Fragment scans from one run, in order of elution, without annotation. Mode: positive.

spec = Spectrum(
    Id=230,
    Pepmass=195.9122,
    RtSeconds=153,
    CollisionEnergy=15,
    data=[
    (116.082,227),
    (118.920,444),
    (132.955,169),
    (136.893,219),
    (136.931,646),
    (138.951,999),
    (138.966,202),
    (154.902,171),
    (157.962,232),
    (178.923,350)
]
)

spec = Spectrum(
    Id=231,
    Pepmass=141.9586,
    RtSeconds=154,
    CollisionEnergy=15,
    data=[
    (103.054,345),
    (103.957,345),
    (110.898,490),
    (112.957,999)
]
)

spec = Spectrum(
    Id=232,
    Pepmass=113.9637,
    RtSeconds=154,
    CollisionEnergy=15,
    data=[
    (113.965,999)
]
)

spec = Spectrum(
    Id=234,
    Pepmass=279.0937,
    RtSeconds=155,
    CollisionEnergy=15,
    data=[
    (129.070,44),
    (133.020,37),
    (134.893,60),
    (171.035,49),
    (173.052,96),
    (201.047,999),
    (202.048,114),
    (242.923,43),
    (260.935,77),
    (279.093,531)
]
)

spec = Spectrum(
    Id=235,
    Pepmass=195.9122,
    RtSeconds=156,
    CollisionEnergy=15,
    data=[
    (118.919,505),
    (118.925,126),
    (135.894,204),
    (136.892,300),
    (136.936,118),
    (138.951,999),
    (138.964,184),
    (154.903,118),
    (156.963,428),
    (160.987,111)
]
)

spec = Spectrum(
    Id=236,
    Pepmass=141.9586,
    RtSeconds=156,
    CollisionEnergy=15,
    data=[
    (103.958,999),
    (115.055,558),
    (116.052,790),
    (124.895,372),
    (128.048,961),
    (128.052,725)
]
)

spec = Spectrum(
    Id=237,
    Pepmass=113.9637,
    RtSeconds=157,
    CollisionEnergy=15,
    data=[
    (113.964,999)
]
)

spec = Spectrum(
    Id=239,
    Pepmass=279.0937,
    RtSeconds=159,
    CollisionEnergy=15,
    data=[
    (122.998,55),
    (128.063,67),
    (136.932,60),
    (154.077,37),
    (171.034,115),
    (173.052,105),
    (201.046,999),
    (202.050,128),
    (260.937,73),
    (279.093,667)
]
)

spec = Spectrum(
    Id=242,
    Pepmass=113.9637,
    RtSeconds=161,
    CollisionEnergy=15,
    data=[
    (101.237,999),
    (110.146,157),
    (113.963,246)
]
)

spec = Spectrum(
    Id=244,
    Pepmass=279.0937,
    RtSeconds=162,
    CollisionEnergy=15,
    data=[
    (118.921,180),
    (123.012,152),
    (134.893,184),
    (136.930,122),
    (152.904,200),
    (173.053,133),
    (200.939,82),
    (201.047,999),
    (202.050,220),
    (279.092,519)
]
)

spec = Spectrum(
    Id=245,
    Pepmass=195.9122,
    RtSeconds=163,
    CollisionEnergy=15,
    data=[
    (113.937,539),
    (113.991,685),
    (118.919,954),
    (120.954,741),
    (134.893,528),
    (136.892,534),
    (136.931,999),
    (138.888,539),
    (138.950,928),
    (156.962,494)
]
)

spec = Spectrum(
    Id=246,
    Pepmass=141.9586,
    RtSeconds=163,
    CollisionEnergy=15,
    data=[
    (123.011,999)
]
)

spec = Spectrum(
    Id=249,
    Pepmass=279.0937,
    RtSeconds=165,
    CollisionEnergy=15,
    data=[
    (118.921,155),
    (123.013,164),
    (134.893,406),
    (136.931,220),
    (152.903,745),
    (173.053,115),
    (201.047,999),
    (202.050,147),
    (218.953,115),
    (279.093,657)
]
)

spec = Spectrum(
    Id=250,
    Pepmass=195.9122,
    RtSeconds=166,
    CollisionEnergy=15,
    data=[
    (109.968,666),
    (118.920,911),
    (120.953,676),
    (126.059,648),
    (134.060,736),
    (134.894,658),
    (136.897,999),
    (138.951,666),
    (155.879,701),
    (157.965,666)
]
)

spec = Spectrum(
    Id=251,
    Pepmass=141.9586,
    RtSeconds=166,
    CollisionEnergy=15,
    data=[
    (103.956,999),
    (124.990,839),
    (128.047,407)
]
)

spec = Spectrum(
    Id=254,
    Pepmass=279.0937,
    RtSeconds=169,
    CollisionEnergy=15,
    data=[
    (118.919,134),
    (123.012,149),
    (134.891,88),
    (136.932,100),
    (152.903,194),
    (173.052,116),
    (183.036,85),
    (201.046,999),
    (202.050,97),
    (279.093,602)
]
)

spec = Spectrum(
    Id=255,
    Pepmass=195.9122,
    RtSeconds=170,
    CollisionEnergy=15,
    data=[
    (118.921,665),
    (134.891,182),
    (136.893,173),
    (136.921,226),
    (136.931,411),
    (138.891,350),
    (138.951,999),
    (138.961,218),
    (154.899,145),
    (156.962,790)
]
)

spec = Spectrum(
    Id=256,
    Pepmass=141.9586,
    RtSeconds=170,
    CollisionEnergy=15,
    data=[
    (102.927,639),
    (104.011,999)
]
)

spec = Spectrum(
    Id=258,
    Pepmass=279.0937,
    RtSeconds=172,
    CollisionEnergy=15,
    data=[
    (118.920,107),
    (123.011,151),
    (134.894,73),
    (152.904,143),
    (171.036,58),
    (173.049,51),
    (183.035,51),
    (201.046,999),
    (202.050,177),
    (279.093,640)
]
)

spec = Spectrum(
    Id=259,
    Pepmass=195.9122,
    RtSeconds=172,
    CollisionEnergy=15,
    data=[
    (109.038,118),
    (118.921,261),
    (136.891,114),
    (136.895,329),
    (138.889,98),
    (138.952,999),
    (140.952,96),
    (152.904,189),
    (154.904,170),
    (156.961,162)
]
)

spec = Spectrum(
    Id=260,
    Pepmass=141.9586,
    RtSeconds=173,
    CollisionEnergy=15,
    data=[
    (117.055,724),
    (127.055,999),
    (135.210,375)
]
)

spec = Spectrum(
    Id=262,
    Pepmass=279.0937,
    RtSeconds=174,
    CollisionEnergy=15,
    data=[
    (122.997,62),
    (123.012,81),
    (152.903,108),
    (170.915,66),
    (171.036,99),
    (173.052,267),
    (183.036,55),
    (201.047,999),
    (202.050,178),
    (279.093,723)
]
)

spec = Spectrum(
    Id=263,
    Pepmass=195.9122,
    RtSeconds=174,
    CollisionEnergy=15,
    data=[
    (118.919,351),
    (120.954,166),
    (125.070,260),
    (134.892,354),
    (136.893,224),
    (136.931,268),
    (138.889,234),
    (138.951,999),
    (139.952,193),
    (156.963,255)
]
)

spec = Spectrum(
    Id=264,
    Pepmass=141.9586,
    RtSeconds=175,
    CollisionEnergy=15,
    data=[
    (102.928,999),
    (132.193,714)
]
)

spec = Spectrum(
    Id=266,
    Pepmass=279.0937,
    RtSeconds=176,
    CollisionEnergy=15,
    data=[
    (118.921,61),
    (133.024,40),
    (154.078,46),
    (171.035,173),
    (173.051,188),
    (183.036,58),
    (199.852,41),
    (201.046,999),
    (202.050,154),
    (279.093,549)
]
)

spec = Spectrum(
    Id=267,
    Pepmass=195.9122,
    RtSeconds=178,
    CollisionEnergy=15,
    data=[
    (118.921,999),
    (120.955,277),
    (122.941,301),
    (133.916,285),
    (134.893,371),
    (136.930,673),
    (138.890,273),
    (138.952,972),
    (154.906,262),
    (156.961,309)
]
)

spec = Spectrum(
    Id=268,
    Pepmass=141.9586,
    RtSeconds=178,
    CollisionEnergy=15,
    data=[
    (100.930,829),
    (123.009,999),
    (125.459,383),
    (136.450,489)
]
)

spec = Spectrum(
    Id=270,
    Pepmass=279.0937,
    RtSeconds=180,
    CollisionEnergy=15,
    data=[
    (129.071,51),
    (159.898,34),
    (171.037,131),
    (173.052,202),
    (183.037,105),
    (190.851,34),
    (201.046,999),
    (202.050,153),
    (219.863,31),
    (279.093,707)
]
)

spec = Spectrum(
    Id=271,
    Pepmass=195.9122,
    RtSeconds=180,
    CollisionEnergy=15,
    data=[
    (118.921,999),
    (132.902,152),
    (134.894,178),
    (136.893,149),
    (136.933,271),
    (138.887,184),
    (138.951,956),
    (152.903,152),
    (154.904,154),
    (177.919,266)
]
)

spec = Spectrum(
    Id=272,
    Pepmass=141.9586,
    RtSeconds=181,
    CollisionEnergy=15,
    data=[
    (100.931,999),
    (100.958,366),
    (101.292,326)
]
)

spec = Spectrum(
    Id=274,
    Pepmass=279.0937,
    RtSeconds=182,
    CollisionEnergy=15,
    data=[
    (120.045,34),
    (128.061,36),
    (171.037,71),
    (173.051,114),
    (183.037,44),
    (201.046,999),
    (202.051,114),
    (279.093,481)
]
)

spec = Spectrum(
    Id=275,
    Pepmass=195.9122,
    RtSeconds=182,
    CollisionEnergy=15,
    data=[
    (118.920,330),
    (120.952,265),
    (122.947,139),
    (124.895,141),
    (132.905,253),
    (134.893,129),
    (136.892,559),
    (136.923,305),
    (138.951,999),
    (156.961,360)
]
)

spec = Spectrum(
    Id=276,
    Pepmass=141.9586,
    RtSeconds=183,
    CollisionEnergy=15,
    data=[
    (100.860,999),
    (110.548,999)
]
)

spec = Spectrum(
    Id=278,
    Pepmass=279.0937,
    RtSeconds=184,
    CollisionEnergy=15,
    data=[
    (133.021,33),
    (154.076,32),
    (171.035,126),
    (173.049,96),
    (173.053,87),
    (183.035,52),
    (198.932,34),
    (201.047,999),
    (202.049,137),
    (279.093,823)
]
)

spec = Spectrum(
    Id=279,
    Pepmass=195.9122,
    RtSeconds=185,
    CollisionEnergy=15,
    data=[
    (118.919,999),
    (120.941,269),
    (133.914,207),
    (134.892,313),
    (136.898,447),
    (136.930,806),
    (138.951,779),
    (152.905,210),
    (156.895,251),
    (156.964,217)
]
)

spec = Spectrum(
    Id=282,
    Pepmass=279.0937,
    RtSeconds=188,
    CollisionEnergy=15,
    data=[
    (122.061,41),
    (128.063,31),
    (134.095,50),
    (171.036,67),
    (173.051,152),
    (183.037,118),
    (201.046,999),
    (202.049,170),
    (279.093,596)
]
)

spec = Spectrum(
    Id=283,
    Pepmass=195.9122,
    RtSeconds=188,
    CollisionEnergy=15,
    data=[
    (118.920,479),
    (125.054,133),
    (134.891,341),
    (136.923,143),
    (136.931,532),
    (138.951,999),
    (153.904,393),
    (154.904,167),
    (156.964,232),
    (157.890,147)
]
)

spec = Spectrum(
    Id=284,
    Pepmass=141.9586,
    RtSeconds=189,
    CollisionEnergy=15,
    data=[
    (102.924,965),
    (118.922,681),
    (126.034,999),
    (134.893,654)
]
)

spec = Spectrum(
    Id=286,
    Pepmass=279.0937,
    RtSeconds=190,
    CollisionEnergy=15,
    data=[
    (118.918,39),
    (171.035,78),
    (173.051,197),
    (183.036,59),
    (194.968,31),
    (201.047,999),
    (202.051,111),
    (279.093,877)
]
)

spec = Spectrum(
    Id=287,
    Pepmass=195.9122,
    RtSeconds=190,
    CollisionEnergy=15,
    data=[
    (108.961,110),
    (118.920,293),
    (132.905,99),
    (133.910,124),
    (136.893,160),
    (136.932,309),
    (138.951,999),
    (139.952,108),
    (156.961,333),
    (158.923,97)
]
)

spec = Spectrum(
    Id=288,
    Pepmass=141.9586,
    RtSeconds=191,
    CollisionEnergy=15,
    data=[
    (100.933,426),
    (102.932,655),
    (103.956,262),
    (116.051,295),
    (126.037,999),
    (139.973,246)
]
)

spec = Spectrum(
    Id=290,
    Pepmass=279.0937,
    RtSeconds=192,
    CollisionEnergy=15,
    data=[
    (171.036,87),
    (173.050,155),
    (183.036,91),
    (198.931,43),
    (201.047,999),
    (202.050,174),
    (279.093,522)
]
)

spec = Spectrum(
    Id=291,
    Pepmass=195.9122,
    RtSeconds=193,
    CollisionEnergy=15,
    data=[
    (118.921,905),
    (120.942,262),
    (136.892,530),
    (136.930,542),
    (138.889,297),
    (138.949,461),
    (138.953,999),
    (140.950,288),
    (154.906,350),
    (156.961,653)
]
)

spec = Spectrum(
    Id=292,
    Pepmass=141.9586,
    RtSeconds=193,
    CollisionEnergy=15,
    data=[
    (100.934,487),
    (104.008,295),
    (113.029,999),
    (113.969,320)
]
)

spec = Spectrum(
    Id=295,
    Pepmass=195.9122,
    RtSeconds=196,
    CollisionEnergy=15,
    data=[
    (118.921,999),
    (120.954,147),
    (135.890,165),
    (136.906,155),
    (136.921,149),
    (136.932,592),
    (138.952,724),
    (138.965,268),
    (156.962,476),
    (162.916,152)
]
)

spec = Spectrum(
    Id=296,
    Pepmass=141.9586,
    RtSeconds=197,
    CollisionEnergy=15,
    data=[
    (104.007,675),
    (115.053,999)
]
)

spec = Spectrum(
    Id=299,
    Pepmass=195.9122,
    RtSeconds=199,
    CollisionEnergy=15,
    data=[
    (118.920,783),
    (120.953,470),
    (126.972,305),
    (134.893,456),
    (136.893,252),
    (136.921,349),
    (136.930,409),
    (138.950,999),
    (156.959,309),
    (156.969,371)
]
)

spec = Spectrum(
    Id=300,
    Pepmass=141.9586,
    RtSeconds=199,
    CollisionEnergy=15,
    data=[
    (100.930,150),
    (100.934,443),
    (104.009,999),
    (109.960,441),
    (124.955,334)
]
)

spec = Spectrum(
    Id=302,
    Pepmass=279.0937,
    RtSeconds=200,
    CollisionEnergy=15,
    data=[
    (171.037,105),
    (173.051,154),
    (183.035,42),
    (188.880,45),
    (201.046,999),
    (202.047,107),
    (202.052,112),
    (248.989,36),
    (260.941,36),
    (279.093,797)
]
)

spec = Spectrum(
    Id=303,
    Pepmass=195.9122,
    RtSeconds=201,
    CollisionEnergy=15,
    data=[
    (118.920,999),
    (135.893,416),
    (136.896,323),
    (136.921,251),
    (136.930,307),
    (138.920,272),
    (138.952,969),
    (138.962,250),
    (154.905,332),
    (156.960,794)
]
)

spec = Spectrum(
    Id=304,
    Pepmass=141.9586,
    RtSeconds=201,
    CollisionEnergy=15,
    data=[
    (109.172,424),
    (125.921,999),
    (126.895,454),
    (128.069,424)
]
)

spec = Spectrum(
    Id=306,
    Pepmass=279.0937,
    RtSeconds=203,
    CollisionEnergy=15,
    data=[
    (128.064,35),
    (129.070,33),
    (154.079,50),
    (173.052,135),
    (198.931,31),
    (201.047,999),
    (202.049,163),
    (279.093,726)
]
)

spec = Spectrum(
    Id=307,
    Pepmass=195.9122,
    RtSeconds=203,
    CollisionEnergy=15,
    data=[
    (118.919,714),
    (133.913,127),
    (136.926,206),
    (136.931,407),
    (138.951,999),
    (139.949,150),
    (152.063,142),
    (154.902,183),
    (156.961,259),
    (176.954,135)
]
)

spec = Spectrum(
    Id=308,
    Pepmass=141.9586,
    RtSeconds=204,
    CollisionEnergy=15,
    data=[
    (112.957,804),
    (113.964,536),
    (115.054,999),
    (122.948,853)
]
)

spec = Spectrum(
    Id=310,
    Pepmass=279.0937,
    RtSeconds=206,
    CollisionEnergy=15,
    data=[
    (128.062,39),
    (171.037,86),
    (172.039,31),
    (173.052,133),
    (183.036,49),
    (201.046,999),
    (202.050,180),
    (279.093,584)
]
)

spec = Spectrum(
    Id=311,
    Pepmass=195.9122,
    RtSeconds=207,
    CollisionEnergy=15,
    data=[
    (106.955,104),
    (124.896,118),
    (136.894,303),
    (138.951,999),
    (139.952,160),
    (152.865,134),
    (156.963,307),
    (158.044,136),
    (158.906,114),
    (179.915,118)
]
)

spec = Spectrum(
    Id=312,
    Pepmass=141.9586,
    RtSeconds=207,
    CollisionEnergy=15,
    data=[
    (100.931,999),
    (100.956,442),
    (100.960,233),
    (139.957,270)
]
)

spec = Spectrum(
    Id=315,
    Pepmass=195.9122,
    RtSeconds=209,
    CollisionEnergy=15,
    data=[
    (118.919,181),
    (120.917,80),
    (132.905,79),
    (134.893,155),
    (136.922,80),
    (136.932,286),
    (138.951,999),
    (138.964,164),
    (154.160,228),
    (156.961,135)
]
)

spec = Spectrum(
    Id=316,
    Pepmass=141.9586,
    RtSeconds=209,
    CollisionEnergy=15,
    data=[
    (100.956,999),
    (102.924,490),
    (102.953,283),
    (124.596,264)
]
)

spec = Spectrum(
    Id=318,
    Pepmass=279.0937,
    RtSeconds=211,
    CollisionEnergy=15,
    data=[
    (128.060,47),
    (152.060,37),
    (153.071,47),
    (171.036,65),
    (173.052,128),
    (183.036,70),
    (201.046,999),
    (202.049,92),
    (279.093,602)
]
)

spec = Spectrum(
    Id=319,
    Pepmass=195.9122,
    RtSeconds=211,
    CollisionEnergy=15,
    data=[
    (118.920,296),
    (120.941,99),
    (134.901,120),
    (136.931,260),
    (138.951,999),
    (138.977,125),
    (145.903,101),
    (153.104,101),
    (154.904,135),
    (156.962,372)
]
)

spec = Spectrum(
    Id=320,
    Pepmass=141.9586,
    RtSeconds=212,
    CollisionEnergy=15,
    data=[
    (104.004,555),
    (108.958,592),
    (116.053,999)
]
)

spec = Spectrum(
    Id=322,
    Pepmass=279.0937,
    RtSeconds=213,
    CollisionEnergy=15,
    data=[
    (128.061,69),
    (133.021,30),
    (171.035,102),
    (173.052,107),
    (183.034,33),
    (190.851,50),
    (201.046,999),
    (202.050,254),
    (260.936,36),
    (279.094,663)
]
)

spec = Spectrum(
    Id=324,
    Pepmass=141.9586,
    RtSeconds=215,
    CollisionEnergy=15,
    data=[
    (100.957,766),
    (104.010,999),
    (126.912,696)
]
)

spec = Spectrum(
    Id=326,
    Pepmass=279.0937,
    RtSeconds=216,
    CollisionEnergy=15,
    data=[
    (173.051,97),
    (183.035,72),
    (201.047,999),
    (202.051,87),
    (279.093,627)
]
)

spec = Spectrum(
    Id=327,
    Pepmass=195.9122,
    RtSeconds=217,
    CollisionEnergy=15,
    data=[
    (118.920,664),
    (120.894,124),
    (120.942,241),
    (120.952,213),
    (134.893,289),
    (135.906,116),
    (138.887,118),
    (138.951,999),
    (156.961,202),
    (161.026,117)
]
)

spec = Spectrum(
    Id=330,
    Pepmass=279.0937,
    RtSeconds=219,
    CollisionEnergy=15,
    data=[
    (129.069,60),
    (143.955,47),
    (171.036,67),
    (173.053,147),
    (174.055,69),
    (180.921,30),
    (183.035,53),
    (201.046,999),
    (202.050,81),
    (279.094,539)
]
)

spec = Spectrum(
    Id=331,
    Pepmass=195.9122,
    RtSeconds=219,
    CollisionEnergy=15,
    data=[
    (117.056,165),
    (118.920,123),
    (120.940,373),
    (120.952,147),
    (132.906,127),
    (136.931,179),
    (138.952,999),
    (140.947,136),
    (149.905,121),
    (156.962,172)
]
)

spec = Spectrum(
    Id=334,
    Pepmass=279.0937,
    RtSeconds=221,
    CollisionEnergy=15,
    data=[
    (129.070,41),
    (153.070,40),
    (154.078,67),
    (171.037,72),
    (173.051,82),
    (173.056,62),
    (183.035,55),
    (201.046,999),
    (202.050,206),
    (279.093,604)
]
)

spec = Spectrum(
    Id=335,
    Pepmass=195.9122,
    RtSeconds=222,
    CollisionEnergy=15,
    data=[
    (106.058,377),
    (110.097,321),
    (127.086,347),
    (132.904,280),
    (133.904,311),
    (134.895,290),
    (135.896,270),
    (136.931,413),
    (138.951,999),
    (140.913,287)
]
)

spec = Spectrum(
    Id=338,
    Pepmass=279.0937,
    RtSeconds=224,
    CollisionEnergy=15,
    data=[
    (120.080,43),
    (129.070,56),
    (137.045,34),
    (154.080,37),
    (171.036,88),
    (173.052,250),
    (183.036,38),
    (201.046,999),
    (202.049,149),
    (279.093,680)
]
)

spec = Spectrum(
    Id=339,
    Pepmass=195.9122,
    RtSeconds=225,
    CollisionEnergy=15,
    data=[
    (118.920,550),
    (120.952,529),
    (129.023,267),
    (136.917,161),
    (136.931,245),
    (138.949,999),
    (139.919,169),
    (172.991,233),
    (176.985,178),
    (178.157,174)
]
)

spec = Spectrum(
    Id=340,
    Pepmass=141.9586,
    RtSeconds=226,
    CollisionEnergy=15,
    data=[
    (102.928,470),
    (104.048,920),
    (105.034,979),
    (109.054,548),
    (117.055,999),
    (117.061,627),
    (118.066,901),
    (128.051,431)
]
)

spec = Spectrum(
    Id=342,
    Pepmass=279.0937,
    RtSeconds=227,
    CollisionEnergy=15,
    data=[
    (171.037,72),
    (173.050,124),
    (183.034,58),
    (201.046,999),
    (202.050,112),
    (279.094,560)
]
)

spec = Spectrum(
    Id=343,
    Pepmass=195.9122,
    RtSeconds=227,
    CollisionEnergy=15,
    data=[
    (111.090,295),
    (120.953,363),
    (122.942,329),
    (132.904,579),
    (133.904,261),
    (151.016,397),
    (151.058,375),
    (152.057,999),
    (154.073,511),
    (178.927,261)
]
)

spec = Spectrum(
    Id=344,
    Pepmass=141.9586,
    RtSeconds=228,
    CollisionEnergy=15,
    data=[
    (102.047,279),
    (103.053,485),
    (115.051,427),
    (115.055,410),
    (117.057,808),
    (118.061,999),
    (118.069,485),
    (128.051,838)
]
)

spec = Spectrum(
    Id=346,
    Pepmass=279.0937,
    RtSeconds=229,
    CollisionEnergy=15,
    data=[
    (128.061,64),
    (129.066,34),
    (172.042,31),
    (173.052,148),
    (183.034,38),
    (201.046,999),
    (202.050,163),
    (279.092,575)
]
)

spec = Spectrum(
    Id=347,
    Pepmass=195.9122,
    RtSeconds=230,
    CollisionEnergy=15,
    data=[
    (109.056,597),
    (118.923,292),
    (132.905,426),
    (132.965,353),
    (136.932,475),
    (141.069,402),
    (154.905,353),
    (164.999,390),
    (170.094,366),
    (180.970,999)
]
)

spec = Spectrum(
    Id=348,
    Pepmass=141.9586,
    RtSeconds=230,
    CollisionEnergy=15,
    data=[
    (101.038,768),
    (103.054,384),
    (104.009,749),
    (115.053,461),
    (117.055,288),
    (128.050,999)
]
)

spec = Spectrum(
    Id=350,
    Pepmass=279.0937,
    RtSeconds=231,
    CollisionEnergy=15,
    data=[
    (129.070,99),
    (150.074,37),
    (171.036,152),
    (173.050,90),
    (174.057,30),
    (183.034,35),
    (201.047,999),
    (202.050,115),
    (223.001,33),
    (279.093,528)
]
)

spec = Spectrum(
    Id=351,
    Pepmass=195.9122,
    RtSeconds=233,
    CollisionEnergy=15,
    data=[
    (102.924,405),
    (118.920,478),
    (132.971,329),
    (134.896,354),
    (136.900,367),
    (136.929,228),
    (154.903,367),
    (165.071,999),
    (167.074,392),
    (176.922,240)
]
)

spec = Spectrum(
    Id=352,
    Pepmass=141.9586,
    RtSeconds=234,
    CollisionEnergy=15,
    data=[
    (101.659,416),
    (104.059,999),
    (115.055,999),
    (128.052,720)
]
)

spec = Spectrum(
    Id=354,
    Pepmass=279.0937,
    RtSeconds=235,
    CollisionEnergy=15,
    data=[
    (154.077,42),
    (170.028,37),
    (171.035,137),
    (173.050,171),
    (183.037,58),
    (184.040,36),
    (201.047,999),
    (202.050,149),
    (203.060,36),
    (279.093,800)
]
)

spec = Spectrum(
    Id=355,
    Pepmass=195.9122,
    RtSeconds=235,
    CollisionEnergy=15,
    data=[
    (118.920,567),
    (120.951,522),
    (136.066,492),
    (136.894,999),
    (138.889,584),
    (149.907,397),
    (153.086,599),
    (154.903,430),
    (176.966,492),
    (177.038,476)
]
)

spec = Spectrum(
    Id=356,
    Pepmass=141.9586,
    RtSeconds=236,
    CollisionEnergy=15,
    data=[
    (101.042,306),
    (103.053,999),
    (104.049,135)
]
)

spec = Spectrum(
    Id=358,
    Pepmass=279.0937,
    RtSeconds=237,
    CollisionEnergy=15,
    data=[
    (118.063,35),
    (123.000,51),
    (171.037,54),
    (173.051,111),
    (183.037,37),
    (201.046,999),
    (202.050,185),
    (279.094,528)
]
)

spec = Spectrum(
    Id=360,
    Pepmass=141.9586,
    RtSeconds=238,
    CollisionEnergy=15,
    data=[
    (104.009,999),
    (104.058,288),
    (118.922,495),
    (127.053,672),
    (128.047,403)
]
)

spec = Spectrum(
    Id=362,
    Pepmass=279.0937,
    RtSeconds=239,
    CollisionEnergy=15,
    data=[
    (128.063,48),
    (159.045,31),
    (171.036,51),
    (173.052,153),
    (183.037,39),
    (199.030,46),
    (201.046,999),
    (202.051,106),
    (279.093,518)
]
)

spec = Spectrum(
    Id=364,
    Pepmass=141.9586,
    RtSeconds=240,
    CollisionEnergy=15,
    data=[
    (100.931,599),
    (103.056,500),
    (115.055,588),
    (128.047,999)
]
)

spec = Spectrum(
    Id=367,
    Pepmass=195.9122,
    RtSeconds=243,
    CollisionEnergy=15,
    data=[
    (118.920,492),
    (120.953,548),
    (122.048,251),
    (138.952,999),
    (139.949,707),
    (141.978,333),
    (150.907,248),
    (152.903,353),
    (154.904,307),
    (177.959,312)
]
)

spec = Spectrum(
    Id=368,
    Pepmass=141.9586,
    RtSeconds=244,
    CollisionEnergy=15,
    data=[
    (102.924,447),
    (103.055,999),
    (113.963,283),
    (118.923,537),
    (128.062,313)
]
)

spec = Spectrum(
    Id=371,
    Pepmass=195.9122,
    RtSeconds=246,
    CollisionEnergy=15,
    data=[
    (118.921,339),
    (120.955,316),
    (132.904,166),
    (136.892,176),
    (136.903,303),
    (138.952,999),
    (140.907,134),
    (154.904,169),
    (156.962,254),
    (185.864,163)
]
)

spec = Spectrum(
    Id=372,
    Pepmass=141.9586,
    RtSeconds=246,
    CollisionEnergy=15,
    data=[
    (103.053,999),
    (104.011,411),
    (104.049,779),
    (114.884,215),
    (114.896,220),
    (136.976,250),
    (137.044,264)
]
)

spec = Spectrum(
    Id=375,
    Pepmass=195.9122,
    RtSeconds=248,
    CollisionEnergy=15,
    data=[
    (120.940,183),
    (120.952,372),
    (128.985,176),
    (132.904,551),
    (136.893,333),
    (136.931,441),
    (136.979,249),
    (138.951,999),
    (154.908,176),
    (156.962,275)
]
)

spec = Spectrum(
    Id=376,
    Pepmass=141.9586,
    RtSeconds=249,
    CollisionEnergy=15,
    data=[
    (103.460,685),
    (115.053,999)
]
)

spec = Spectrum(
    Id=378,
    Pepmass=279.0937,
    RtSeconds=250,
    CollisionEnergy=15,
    data=[
    (128.061,32),
    (129.072,37),
    (171.035,88),
    (173.053,119),
    (201.046,999),
    (202.049,104),
    (203.052,34),
    (279.093,606)
]
)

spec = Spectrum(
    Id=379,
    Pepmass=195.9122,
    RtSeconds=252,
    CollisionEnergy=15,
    data=[
    (118.920,622),
    (120.941,255),
    (120.952,128),
    (134.892,140),
    (136.922,158),
    (136.932,199),
    (138.953,999),
    (139.955,140),
    (150.904,161),
    (156.961,215)
]
)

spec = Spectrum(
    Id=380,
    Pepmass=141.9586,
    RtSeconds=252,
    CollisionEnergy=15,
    data=[
    (103.960,999),
    (104.006,755)
]
)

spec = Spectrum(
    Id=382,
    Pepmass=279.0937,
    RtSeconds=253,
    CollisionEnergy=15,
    data=[
    (171.036,78),
    (173.049,38),
    (173.053,79),
    (183.035,36),
    (201.047,999),
    (202.051,80),
    (279.093,490)
]
)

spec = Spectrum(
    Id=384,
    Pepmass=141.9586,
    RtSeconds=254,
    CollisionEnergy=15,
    data=[
    (100.932,999),
    (102.928,612),
    (113.029,774)
]
)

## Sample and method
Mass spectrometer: Waters SYNAPT G2-S
